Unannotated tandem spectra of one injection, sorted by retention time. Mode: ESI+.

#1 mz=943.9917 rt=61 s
strong (>30%): 943.9871
medium (5-30%): 278.0643 293.1147 329.0812 408.1202 442.2009 451.4912 468.0811 470.0692 471.8459 482.1126 493.4287 519.5144 547.9519 575.0439 588.9390 592.3297 602.6302 615.5254 618.0298 636.6338 672.6688 685.2224 697.6881 708.0833 715.1707 792.4461 794.5967 831.0643 912.8637
weak (<5%): 478.9842 481.9871 619.5433 714.1139 783.1637 921.9890

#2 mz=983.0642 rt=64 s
strong (>30%): 922.0082
medium (5-30%): 245.0644 277.1109 283.1187 323.1425 343.0241 346.1281 407.0645 421.0706 422.0939 449.1502 450.0547 495.1287 538.9842 564.5400 589.1213 609.2281 616.1931 619.1196 662.5635 706.0861 710.1180 717.4860 718.0264 726.2151 733.4723 744.0527 747.0762 761.1166 790.1201 800.9825 911.1940 920.1072 920.2482 923.0036 923.0615

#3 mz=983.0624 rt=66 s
strong (>30%): 922.0149
medium (5-30%): 241.1100 257.0771 346.0594 419.9982 451.9846 466.1115 468.0944 487.1118 497.9201 535.8384 572.0747 574.1514 597.1088 601.0186 603.0875 617.1031 679.1921 680.5309 681.8730 726.1308 727.0123 732.0034 741.6088 749.5954 760.0232 762.9780 787.9633 791.0471 794.9647 799.0457 854.0214 923.1697 924.0193 934.8928 943.9850

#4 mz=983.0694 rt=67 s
strong (>30%): 922.0063
medium (5-30%): 241.0640 317.1077 323.2153 337.0996 339.1346 380.1000 425.0858 429.6910 432.9639 433.9459 453.9747 455.0782 554.9775 611.4811 628.0927 630.0560 639.9334 643.9807 645.9560 650.9670 663.0781 666.7889 672.0728 679.1947 750.1390 755.0545 788.1448 791.0666 804.2795 830.1349 888.0427 899.0437 922.4827 923.0363 944.0175

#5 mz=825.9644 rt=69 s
strong (>30%): 825.9695
medium (5-30%): 199.0655 311.1841 325.1107 392.1028 435.0714 457.0094 460.0240 493.9576 494.0955 499.1165 509.9571 527.8412 535.1647 547.1033 550.0239 551.9681 557.1496 567.0181 572.0800 583.9200 585.8981 605.9737 608.5435 615.0635 621.9676 623.2228 633.8921 637.0819 650.0477 673.9733 681.9954 693.9678 699.0894 733.0502 823.0355

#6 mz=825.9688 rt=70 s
strong (>30%): 183.0589 279.0960 376.1321 392.9496 474.0657 491.0253 501.0981 505.0626 515.8587 524.0602 524.1483 528.0642 548.0256 552.9850 577.9778 581.0813 584.5381 585.0190 595.0382 599.0153 608.9856 611.0532 617.8962 631.1063 631.4507 645.9464 654.1812 666.0200 666.1085 668.0459 679.0952 722.9510 737.0958 748.8070 761.8655 771.1878

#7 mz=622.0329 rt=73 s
strong (>30%): 622.0298
medium (5-30%): 280.0763 300.0934 302.0092 324.6682 329.0962 334.1667 355.0671 376.0757 383.9897 387.0971 393.9820 407.4557 423.9076 427.0420 467.0227 475.9935 477.9866 536.2116 540.0092 540.9911 558.0260 558.9324 606.0306 606.9796
weak (<5%): 339.2867 353.9587 381.0134 435.0903 527.0182 542.0024 597.0043

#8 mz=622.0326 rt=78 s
strong (>30%): 622.0331
medium (5-30%): 194.0173 229.9188 234.0123 251.0383 257.0721 279.1191 293.0441 333.1271 335.1998 337.1255 337.1620 339.8242 341.9325 368.2873 393.9767 412.0079 413.9846 415.9790 429.1352 431.2751 464.0659 465.0280 467.0286 467.3295 475.9983 497.8661 504.0704 539.9971 541.0284 547.0755 553.1496 558.0294 559.0139 561.0014 594.0765

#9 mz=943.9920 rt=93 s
strong (>30%): 943.9907
medium (5-30%): 241.1272 278.1006 388.4592 424.4900 435.0865 464.0379 478.0275 507.9876 514.9240 580.0887 587.9911 590.0734 591.0685 653.0500 656.4980 662.5986 669.9431 685.0234 691.5170 702.4617 725.9183 727.9871 781.1810 800.1125 902.0146
weak (<5%): 400.0945 417.9262 618.0988 638.0807 647.1930 746.1333 749.0339 761.9998 807.2282 830.8978

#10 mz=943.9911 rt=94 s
strong (>30%): 944.0051
medium (5-30%): 196.8628 294.1691 300.0910 306.9537 337.1288 355.0335 395.4868 403.1333 476.0453 483.9118 498.9955 531.0188 533.0635 534.1621 566.9929 567.0338 611.1385 623.0755 646.5300 657.0757 660.8934 668.1344 688.1359 717.9376 736.9805 755.1143 761.4930 782.0558 839.0216 849.2061 850.0845 875.9173 879.4730 922.0792 928.0261

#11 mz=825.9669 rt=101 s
strong (>30%): 825.9712
medium (5-30%): 233.0259 245.0359 302.1100 328.9977 364.1510 373.0024 381.0024 399.1649 406.1220 477.4730 489.0776 494.1678 510.0989 513.0414 548.9675 570.3932 577.0245 577.0836 596.5965 602.9908 622.1480 681.5253 693.0071 693.9633 695.0046 695.9451 696.8724 697.0528 697.0826 709.1544 715.0768 716.7952 727.1034 741.1446 822.0045

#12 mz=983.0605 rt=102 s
strong (>30%): 922.0089
medium (5-30%): 359.0237 385.2977 390.1227 397.0133 445.0759 467.0040 511.1498 532.4164 566.1433 604.9217 629.0988 630.7509 634.1075 643.0783 662.0126 667.0326 695.2806 700.8778 707.0976 712.0671 730.5067 745.4697 758.0175 758.4979 765.9733 775.5009 779.1610 846.9857 852.9240 882.2266 922.0726 922.1352 923.0318 923.1003 924.0251

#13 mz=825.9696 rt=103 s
strong (>30%): 822.0186 825.9732
medium (5-30%): 368.9732 379.2120 413.0656 499.0653 509.0563 513.0788 519.5125 550.5807 566.9788 575.1743 576.0943 580.9125 584.8666 590.0035 594.9582 596.5146 604.0885 639.0222 643.0388 667.0374 679.9642 728.9480 731.0510 824.0328
weak (<5%): 526.1386

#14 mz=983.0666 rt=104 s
strong (>30%): 922.0080
medium (5-30%): 195.0598 307.1592 353.0760 356.0573 363.1388 433.1391 536.1177 537.2514 546.0332 578.9178 592.9099 594.8611 624.9067 645.0090 648.2386 694.1801 700.1852 702.0988 713.9954 723.8934 732.0306 753.9860 783.1996 785.8612 790.4223 793.1017 839.6689 839.8880 847.1951 903.9980 923.0051 924.0031 943.9812 969.9972 980.0135

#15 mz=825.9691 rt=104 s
strong (>30%): 825.9639
medium (5-30%): 293.1027 329.0563 371.0917 386.0972 393.0659 417.9275 435.1236 442.7376 444.5191 460.0528 462.1763 476.8599 516.1857 527.8947 545.0175 556.0814 569.0425 580.5920 591.0320 598.9550 607.8677 608.4184 618.8923 628.0939 639.9374 656.0539 658.8558 676.2585 688.1833 693.8653 693.9362 695.9799 711.2049 769.0452 822.0057

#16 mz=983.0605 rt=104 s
strong (>30%): 922.0163
medium (5-30%): 272.0507 283.1508 349.0082 465.9175 488.4900 507.0831 523.0404 550.7301 593.6181 605.0350 618.0915 626.1646 627.0087 641.0239 650.9462 654.0577 658.9321 659.9692 665.0746 671.0174 677.8953 694.9692 732.0093 734.9726 737.4734 744.9901 751.9811 760.0914 802.0652 830.9420 832.9715 908.1705 923.0078 945.0140 981.0547

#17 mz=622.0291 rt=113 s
strong (>30%): 622.0305
medium (5-30%): 227.9886 301.0670 303.1218 310.9672 321.9862 396.0277 423.9396 436.9422 452.4438 456.9622 460.8845 462.8154 475.9960 477.9861 478.1669 483.5150 497.1057 562.1255 577.1213
weak (<5%): 290.9290 301.0406 305.1135 487.9617 547.0748 547.2105 570.1293 618.6573

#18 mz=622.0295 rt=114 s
strong (>30%): 622.0259
medium (5-30%): 212.9112 251.0287 363.1689 387.0355 394.9820 400.0088 410.0034 411.9731 413.9749 426.9291 432.0986 440.1026 449.0873 456.0074 462.1158 474.9872 475.9877 540.0253 541.0132
weak (<5%): 260.0615 424.8699 539.9826

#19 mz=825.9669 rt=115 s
strong (>30%): 825.9700
medium (5-30%): 329.0115 338.1016 411.1588 427.1939 432.0965 432.1429 466.0755 496.1421 500.0990 524.0431 529.3814 536.0496 542.0246 543.1953 544.4008 564.0291 566.4147 570.0594 578.0148 584.5253 584.9894 602.9789 604.5380 610.8521 620.1352 621.0055 638.0061 639.1243 664.9230 676.1946 693.9832 694.9406 712.1888 723.2181
weak (<5%): 567.6983

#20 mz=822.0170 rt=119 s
strong (>30%): 210.9880 367.0112 382.1964 444.0299 445.9073 530.5290 575.9320 585.5632 629.6111 642.9465 686.8181 698.0608 822.0065
medium (5-30%): 396.0714 564.9418 641.0539 669.9692 689.0697 702.8662 714.8683 741.2222 757.1078 758.2527

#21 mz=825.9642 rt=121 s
strong (>30%): 825.9673
medium (5-30%): 200.0370 235.1036 271.0415 337.0013 415.0062 419.0925 486.1222 518.4981 539.5444 564.8045 577.0823 590.9271 604.8224 612.0937 617.8569 623.0140 641.8883 680.0797 681.0425 686.5007 692.9330 693.9489 728.9614 735.9798 772.2335 785.9984 822.0167 824.0223
weak (<5%): 646.6852 723.0110 823.0187

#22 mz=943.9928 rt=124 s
strong (>30%): 943.9921
medium (5-30%): 295.1426 299.1206 307.1467 384.0282 395.9958 402.0934 404.4832 409.1329 412.8317 424.4823 452.4876 543.8802 569.0642 642.9221 657.9721 668.0616 672.1154 673.8950 677.9747 704.1411 708.0490 709.9432 721.9914 729.1156 734.0314 747.3541 748.0997 772.7836 784.2100 792.2241 794.2079 850.5875 876.1484 902.0070
weak (<5%): 470.2010

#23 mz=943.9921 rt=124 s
strong (>30%): 943.9953
medium (5-30%): 194.0366 252.0801 285.0963 369.0744 496.5324 498.4857 560.9907 597.4518 605.9438 611.1022 639.0268 648.4832 652.8112 658.0073 662.8436 693.0493 719.4872 743.1365 756.4979 770.5100 808.0539 824.2334 827.2828 856.1079 856.9656 862.1497 890.1699 902.0419 903.0033 910.0961 927.9221
weak (<5%): 344.1592 547.5510 553.4723 637.2079

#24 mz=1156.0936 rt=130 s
strong (>30%): 943.9850
medium (5-30%): 233.0751 331.0721 503.1309 530.1045 560.9686 564.0658 609.7228 751.5400 752.9362 765.0811 798.4684 802.7388 813.8904 815.1627 821.2054 823.5673 837.0479 840.3940 845.2058 862.9887 874.5329 944.0621 945.0148 956.3750 969.5478 985.1451 991.5452 1008.0153 1105.0273 1134.8639 1141.0262
weak (<5%): 1021.0900

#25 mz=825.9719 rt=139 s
strong (>30%): 825.9670
medium (5-30%): 304.1237 305.0950 329.1645 348.1697 370.1208 389.1479 408.2322 413.2115 415.0748 436.1256 473.0827 481.9256 544.8893 554.3041 559.9201 575.9887 588.9679 623.0894 623.2717 630.0986 647.0986 650.8248 733.1724 736.0188 757.1907 789.2694 798.9803 818.0735 820.1470 823.0240
weak (<5%): 451.0636 683.1502

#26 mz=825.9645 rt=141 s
strong (>30%): 825.9684
medium (5-30%): 281.1219 317.0840 333.0842 355.0751 356.1030 366.0816 431.0299 439.0670 524.1274 525.1119 536.9683 550.0688 551.1195 567.1027 580.9746 584.0557 584.9750 591.1490 603.1167 608.0932 613.0557 617.2510 620.0712 622.9794 635.5780 674.1161 692.7788 697.1613 700.2754 715.0067 747.0386 748.2034 770.1646 779.2438 782.1254

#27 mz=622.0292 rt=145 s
strong (>30%): 622.0281
medium (5-30%): 248.9995 301.0811 308.1586 311.8486 324.0182 341.1552 343.1065 365.1469 376.1482 393.1765 393.9624 407.0715 411.9740 421.0644 421.1188 453.1206 455.9812 457.1311 457.9806 459.2077 477.9821 478.9898 515.7415 521.0491 524.9850 540.0007 541.0082 558.0226 560.2176
weak (<5%): 290.9872 413.4689 507.9394

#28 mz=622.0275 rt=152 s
strong (>30%): 622.0289
medium (5-30%): 211.1349 227.0495 246.0810 298.1202 300.0146 301.0720 321.0970 323.1137 326.1628 328.1742 344.1374 350.1054 355.1683 358.0753 366.1231 380.1562 383.0356 397.0806 416.0477 419.1483 447.1309 474.2557 493.1123 495.2207 529.0490 529.1502 540.0259 542.9816 554.0573 556.1760 558.0182 569.9498 603.2573 606.2650 620.2265

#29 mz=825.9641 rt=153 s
strong (>30%): 212.1405 252.0871 256.1263 305.1083 309.0594 323.0643 341.0385 353.9660 356.2036 410.1771 411.0043 430.9355 447.1927 451.1115 473.0447 493.1608 516.6164 536.2285 549.1462 551.0973 555.1578 567.2197 581.5256 592.1435 598.0916 642.2198 647.1215 657.2048 685.6015 690.1251 705.2092 712.1990 715.1011 775.0805 822.0236 823.0128

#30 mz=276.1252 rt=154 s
strong (>30%): 186.0330 204.0450 213.1131 230.1173
medium (5-30%): 165.0696 171.0435 179.0698 184.0381 185.1330 186.1108 189.0505 196.0838 203.9984 204.0948 207.0642 212.1156 212.8784 213.0720 215.0268 228.1009 231.1192 233.1266 236.1654 241.0038 245.0871 257.0424 258.0338 258.1207 259.1152 265.0840
weak (<5%): 212.2500

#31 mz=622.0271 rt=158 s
strong (>30%): 341.1541 341.1810 344.0773 622.0357
medium (5-30%): 201.1261 229.1168 245.0991 259.0732 274.1067 286.1023 291.0204 295.1696 304.1631 314.0577 317.0397 343.1684 344.1777 345.1316 351.1745 365.1232 378.0338 378.0596 381.0504 405.1451 417.0333 424.1722 425.0694 442.8048 453.0750 472.0869 479.0291 491.1157 497.1011 508.9990 510.2343 514.1771

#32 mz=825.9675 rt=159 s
strong (>30%): 825.9666
medium (5-30%): 187.0786 327.1363 339.1521 345.1198 355.0552 370.1001 382.0604 397.1844 401.0052 420.1115 423.1521 428.0727 458.1556 475.1527 512.2275 525.1819 542.8331 558.0955 580.2783 588.6026 616.5276 632.0855 655.2292 657.1819 694.6265 706.2374 709.1770 714.1063 767.1172 781.2695 800.1178 805.3810 811.2968 822.0182 822.6469

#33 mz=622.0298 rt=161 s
strong (>30%): 622.0319
medium (5-30%): 186.0480 193.1541 213.1164 279.1012 286.0657 297.0830 298.0785 321.1456 331.0507 337.0703 341.1596 343.0321 357.0500 361.1604 375.0888 376.2425 393.1495 397.1857 415.2964 444.2083 457.1053 462.1557 469.0604 469.1794 477.9914 498.1560 511.1072 517.2398 520.1008 530.1381 540.0112 541.0154 561.1411 563.0898 620.1705

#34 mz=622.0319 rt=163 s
strong (>30%): 622.0317
medium (5-30%): 236.1373 245.1144 249.1063 251.1085 262.0879 275.0994 279.0499 282.0795 285.1240 288.1219 297.1856 311.1147 320.1077 325.1705 349.1751 351.9610 355.0988 380.0619 381.1841 382.1104 387.0448 389.1394 396.0426 405.0939 472.1400 473.2146 481.1627 529.0488 529.1585 540.0114 550.1484 569.1101 589.5208 603.2078 619.2645

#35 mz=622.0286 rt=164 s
strong (>30%): 622.0282
medium (5-30%): 169.0986 195.1451 202.1099 207.1176 212.9296 215.0847 221.1154 241.1441 252.0815 279.0814 293.0936 295.1524 311.1441 335.1192 339.1463 340.1716 347.1490 352.0047 362.1600 377.1501 412.1093 454.9565 505.1782 509.1443 531.1070 532.3273 539.1846 540.0001 563.6699 578.3500 581.1812 585.3676 588.0990 592.3272 619.0989

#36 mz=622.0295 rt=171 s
strong (>30%): 622.0237
medium (5-30%): 184.0729 204.0960 218.1177 255.0781 260.1505 289.1370 309.0912 311.1027 311.1435 315.1248 325.1254 335.1577 339.1788 344.1547 347.0782 354.1093 369.0154 369.1330 371.1407 375.0364 381.1959 387.0895 393.1503 415.0353 428.2054 477.9768 486.6566 503.1419 507.2098 540.0016 577.1868 583.1667 589.1556 597.4117 620.3242

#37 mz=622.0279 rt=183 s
strong (>30%): 622.0276
medium (5-30%): 176.9960 185.0044 185.1674 199.0627 231.0733 235.1331 248.1332 251.1353 257.1084 276.0364 296.0737 314.0748 322.0553 334.1391 341.1074 358.1077 373.9870 377.1577 387.1733 394.0664 408.2113 410.0436 416.1292 425.0354 428.0419 430.1453 478.0677 504.0728 531.2472 558.0005 560.1208 561.1993 565.1565 565.2422 571.2007

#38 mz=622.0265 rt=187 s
strong (>30%): 622.0278
medium (5-30%): 183.0227 213.0835 223.0652 235.0431 253.1167 257.1844 264.0987 267.1214 268.1213 269.1017 275.0914 281.1033 288.0488 306.1049 307.1553 350.1499 351.1425 352.1790 353.1824 354.1769 383.1369 384.1293 406.1587 411.1549 412.1803 426.1790 434.1270 442.1721 513.6901 551.2935 563.2943 585.2740 588.1565 590.1245 619.2695

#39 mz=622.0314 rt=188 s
strong (>30%): 622.0261
medium (5-30%): 191.1175 199.0880 221.0615 227.0309 231.1377 233.0922 249.0873 255.1729 291.1695 293.0817 302.0737 302.1690 325.1971 327.1060 328.1213 331.1284 331.1624 335.1833 338.0007 359.1241 366.1747 367.1678 381.2153 392.1572 395.0910 395.1271 397.0415 407.1337 409.1978 411.1191 462.2061 485.4834 511.2225 603.3008 619.3279

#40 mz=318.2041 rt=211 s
strong (>30%): 300.1949 318.2058
medium (5-30%): 180.0905 198.1270 199.1013 210.0863 215.0661 215.1450 217.1283 221.0981 229.1170 235.0703 238.1224 239.1418 245.9942 257.0032 257.0236 258.1431 259.0991 263.0844 268.1709 272.1657 274.1459 276.1049 280.2095 298.1269 299.0224 300.1132 301.1988
weak (<5%): 167.9414 181.0680 217.0255 242.0924 253.1830 302.0029

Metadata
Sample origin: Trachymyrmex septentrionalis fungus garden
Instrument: maXis
Sample: extract: dichloromethane/methanol; material: fungus garden; method: C18 reversed phase, ESI, maXis Q-TOF
Data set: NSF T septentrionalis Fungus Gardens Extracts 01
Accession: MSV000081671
